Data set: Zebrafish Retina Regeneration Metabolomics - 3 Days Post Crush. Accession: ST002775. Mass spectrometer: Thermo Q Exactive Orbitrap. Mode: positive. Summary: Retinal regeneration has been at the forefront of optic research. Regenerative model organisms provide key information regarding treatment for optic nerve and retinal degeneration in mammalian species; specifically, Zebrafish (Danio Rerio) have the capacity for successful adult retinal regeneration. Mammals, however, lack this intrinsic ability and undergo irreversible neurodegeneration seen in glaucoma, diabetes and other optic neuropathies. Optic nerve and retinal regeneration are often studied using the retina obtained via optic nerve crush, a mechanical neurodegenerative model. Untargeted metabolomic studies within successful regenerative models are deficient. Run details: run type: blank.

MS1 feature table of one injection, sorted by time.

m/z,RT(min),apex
118.065,12.56,2.5e4
208.169,12.56,2.5e4
309.203,12.57,3.0e4
285.298,12.57,2.8e4
224.186,12.57,2.4e4
186.149,12.59,3.4e4
122.071,12.59,2.6e4
114.111,12.61,2.6e4
293.196,12.61,2.5e4
116.053,12.61,2.4e4
139.963,12.63,3.7e4
130.966,12.63,3.3e4
242.284,12.63,2.8e4
130.056,12.63,2.3e4
257.222,12.64,2.6e4
176.959,12.66,4.8e4
173.117,12.66,3.7e4
128.951,12.66,2.9e4
237.138,12.66,2.7e4
127.075,12.68,5.0e4
371.162,12.68,2.9e4
200.201,12.68,2.7e4
179.143,12.68,2.5e4
224.012,12.70,3.0e4
391.244,12.70,2.9e4
298.082,12.70,2.5e4
269.247,12.70,2.3e4
74.069,12.70,2.3e4
174.953,12.71,3.3e4
229.143,12.71,3.3e4
230.175,12.71,3.1e4
299.061,12.71,2.8e4
186.981,12.73,2.8e4
245.138,12.73,2.7e4
175.096,12.73,2.3e4
131.082,12.75,3.0e4
393.291,12.75,2.7e4
196.154,12.77,4.1e4
213.139,12.78,2.7e4
371.315,12.78,2.4e4
154.123,12.78,2.1e4
141.164,12.80,2.7e4
182.154,12.80,2.5e4
177.127,12.80,2.4e4
174.084,12.82,3.6e4
204.138,12.82,3.1e4
130.050,12.82,2.7e4
169.159,12.82,2.3e4
97.040,12.85,3.4e4
199.133,12.85,3.2e4
215.126,12.85,3.0e4
227.089,12.85,2.7e4
361.365,12.85,2.5e4
445.120,12.87,2.7e4
385.350,12.87,2.5e4
299.258,12.89,3.3e4
206.139,12.89,3.3e4
334.303,12.89,2.7e4
222.185,12.89,2.4e4
174.083,12.90,3.3e4
186.981,12.90,3.1e4
108.074,12.92,3.4e4
537.164,12.92,2.5e4
250.972,12.94,2.9e4
236.173,12.96,3.4e4
184.133,12.96,2.8e4
114.111,12.96,2.2e4
174.084,12.97,3.7e4
201.976,12.97,3.7e4
224.149,12.97,3.2e4
330.264,12.97,2.9e4
208.170,12.97,2.7e4
240.144,13.01,3.4e4
227.164,13.01,3.1e4
135.104,13.01,2.4e4
257.222,13.03,2.5e4
131.070,13.04,3.7e4
193.122,13.04,2.8e4
285.298,13.06,3.2e4
240.131,13.08,3.5e4
357.147,13.08,3.2e4
206.121,13.08,3.0e4
169.159,13.08,2.7e4
269.247,13.10,2.7e4
108.045,13.10,2.5e4
216.159,13.10,2.5e4
332.279,13.11,2.4e4
127.075,13.13,4.3e4
177.127,13.13,2.8e4
99.056,13.13,2.3e4
174.083,13.15,3.3e4
264.253,13.15,3.2e4
199.133,13.15,2.9e4
175.096,13.15,2.8e4
227.089,13.15,2.7e4
361.365,13.15,2.5e4
309.203,13.17,2.9e4
116.053,13.17,2.7e4
385.350,13.17,2.5e4
245.138,13.18,3.3e4
